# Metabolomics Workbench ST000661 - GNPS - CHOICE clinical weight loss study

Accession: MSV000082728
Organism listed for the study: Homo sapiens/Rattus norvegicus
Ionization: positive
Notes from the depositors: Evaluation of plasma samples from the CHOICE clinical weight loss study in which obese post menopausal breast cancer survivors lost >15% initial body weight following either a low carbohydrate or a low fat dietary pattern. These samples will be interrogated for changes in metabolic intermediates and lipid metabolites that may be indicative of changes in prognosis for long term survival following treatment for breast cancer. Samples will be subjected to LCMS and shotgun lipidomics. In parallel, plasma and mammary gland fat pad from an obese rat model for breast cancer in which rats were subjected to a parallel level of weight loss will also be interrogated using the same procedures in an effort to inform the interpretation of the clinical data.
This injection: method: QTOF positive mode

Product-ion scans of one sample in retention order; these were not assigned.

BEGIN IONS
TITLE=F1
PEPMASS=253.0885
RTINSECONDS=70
59.064 42
88.938 3
114.955 4
116.968 79
134.979 7
152.990 5
195.037 100
253.090 10
END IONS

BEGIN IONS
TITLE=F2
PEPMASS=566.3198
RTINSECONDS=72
146.982 8
184.072 3
195.035 4
196.041 3
361.279 3
371.052 6
372.058 15
383.256 7
507.250 41
566.318 100
END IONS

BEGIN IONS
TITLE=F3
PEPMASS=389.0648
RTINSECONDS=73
116.968 32
134.978 5
152.990 2
195.036 100
371.054 17
389.065 6
END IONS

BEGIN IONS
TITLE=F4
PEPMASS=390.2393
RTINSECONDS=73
116.968 45
117.972 15
134.976 4
135.981 3
152.988 3
195.036 89
196.039 100
306.179 7
372.057 36
390.236 22
END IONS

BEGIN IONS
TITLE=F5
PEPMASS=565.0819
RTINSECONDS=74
116.968 4
195.036 24
310.995 4
329.008 12
353.042 3
371.054 100
565.083 6
END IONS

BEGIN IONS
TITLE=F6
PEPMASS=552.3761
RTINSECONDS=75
104.107 8
184.072 14
471.380 4
476.314 4
494.323 100
494.368 5
517.398 6
522.780 3
535.395 3
552.381 5
END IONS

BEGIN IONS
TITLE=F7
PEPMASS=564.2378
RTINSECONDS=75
104.108 2
136.937 3
367.193 6
461.206 10
503.186 100
END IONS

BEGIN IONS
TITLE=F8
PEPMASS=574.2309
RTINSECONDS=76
147.022 2
176.011 13
184.074 3
186.103 1
204.042 12
204.060 3
211.055 2
274.084 4
368.065 20
574.231 100
END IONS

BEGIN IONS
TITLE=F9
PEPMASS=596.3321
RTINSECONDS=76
124.999 2
132.044 2
184.073 50
402.185 1
402.215 1
594.314 1
596.334 100
END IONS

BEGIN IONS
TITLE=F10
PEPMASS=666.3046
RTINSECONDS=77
104.108 3
184.076 4
367.197 23
503.183 7
550.262 6
606.277 44
606.324 4
666.306 100
END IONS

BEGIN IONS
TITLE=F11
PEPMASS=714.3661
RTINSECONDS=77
184.073 11
502.328 6
520.339 100
714.367 14
END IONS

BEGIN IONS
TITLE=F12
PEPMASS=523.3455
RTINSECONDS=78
104.110 4
105.112 1
125.006 2
184.073 9
185.079 7
186.078 11
187.086 3
446.269 1
505.329 11
523.348 100
END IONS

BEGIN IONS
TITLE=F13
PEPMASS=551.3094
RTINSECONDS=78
104.108 10
343.195 6
455.186 4
479.185 6
502.315 6
502.333 8
521.776 6
526.328 6
549.563 3
551.314 100
END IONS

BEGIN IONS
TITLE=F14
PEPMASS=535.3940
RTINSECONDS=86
162.955 5
339.251 36
475.169 5
475.210 2
476.225 19
479.262 2
499.370 3
500.386 2
517.391 3
535.398 100
END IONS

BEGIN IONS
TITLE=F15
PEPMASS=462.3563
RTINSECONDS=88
167.100 21
221.155 31
223.170 24
232.986 18
341.018 30
409.312 19
427.318 19
429.082 28
445.327 49
462.354 100
END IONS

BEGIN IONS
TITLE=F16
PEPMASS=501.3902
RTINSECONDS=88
177.162 3
262.254 3
442.269 14
442.291 5
458.224 7
458.249 8
465.377 18
483.384 3
483.405 5
501.392 100
END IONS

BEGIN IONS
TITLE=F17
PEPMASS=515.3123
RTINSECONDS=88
104.109 9
162.945 4
184.077 3
240.103 13
313.275 12
316.954 9
359.174 3
401.231 6
478.262 6
515.315 100
END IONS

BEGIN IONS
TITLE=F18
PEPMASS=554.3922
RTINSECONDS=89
184.073 49
478.330 3
494.757 2
496.340 100
554.391 12
END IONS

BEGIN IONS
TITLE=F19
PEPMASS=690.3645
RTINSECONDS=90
184.074 33
478.327 3
496.339 100
690.368 20
END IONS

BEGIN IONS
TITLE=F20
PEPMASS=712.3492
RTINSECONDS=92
104.108 3
459.247 25
518.321 100
692.271 2
712.349 20
END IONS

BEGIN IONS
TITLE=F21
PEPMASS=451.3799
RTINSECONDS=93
271.205 10
390.968 16
391.355 16
397.339 16
400.707 12
400.727 33
405.373 16
415.337 14
415.350 29
433.370 100
END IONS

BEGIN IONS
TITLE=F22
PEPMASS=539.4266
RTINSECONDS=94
125.003 8
184.074 44
313.277 10
379.283 13
391.357 15
467.383 9
503.412 40
521.421 100
522.421 7
539.427 51
END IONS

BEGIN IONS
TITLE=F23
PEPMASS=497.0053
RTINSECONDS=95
86.099 6
104.109 22
125.001 10
166.064 4
184.074 100
258.112 4
313.273 6
478.327 53
479.330 8
494.771 4
END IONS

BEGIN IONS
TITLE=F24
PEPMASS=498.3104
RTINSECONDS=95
86.099 6
104.109 23
105.113 10
125.001 8
184.074 100
185.077 38
186.078 35
315.285 5
479.334 3
480.333 46
END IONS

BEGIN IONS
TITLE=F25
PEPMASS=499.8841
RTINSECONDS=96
86.099 24
104.110 38
105.111 18
127.006 6
184.070 100
185.078 78
186.077 74
187.083 24
481.333 39
481.341 63
END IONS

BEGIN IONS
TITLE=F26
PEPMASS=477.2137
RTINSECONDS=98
117.013 10
147.023 12
165.033 24
183.042 23
229.002 81
379.104 8
379.120 8
417.154 8
435.166 100
477.208 40
END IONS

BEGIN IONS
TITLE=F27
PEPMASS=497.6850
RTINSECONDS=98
86.099 6
104.109 25
105.112 7
125.001 10
166.062 3
184.074 100
185.077 33
314.278 7
479.333 46
495.772 6
END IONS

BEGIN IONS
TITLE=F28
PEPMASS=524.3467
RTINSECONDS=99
104.109 3
125.000 3
184.074 100
185.076 25
186.078 20
506.347 9
END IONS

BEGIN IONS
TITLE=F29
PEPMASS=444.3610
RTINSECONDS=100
265.248 42
286.114 18
347.317 24
371.049 100
402.011 26
414.233 66
END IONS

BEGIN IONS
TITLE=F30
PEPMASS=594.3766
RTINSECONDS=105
104.109 5
162.947 1
184.073 29
419.185 4
431.183 2
475.211 1
478.261 6
534.286 7
535.278 12
594.371 100
END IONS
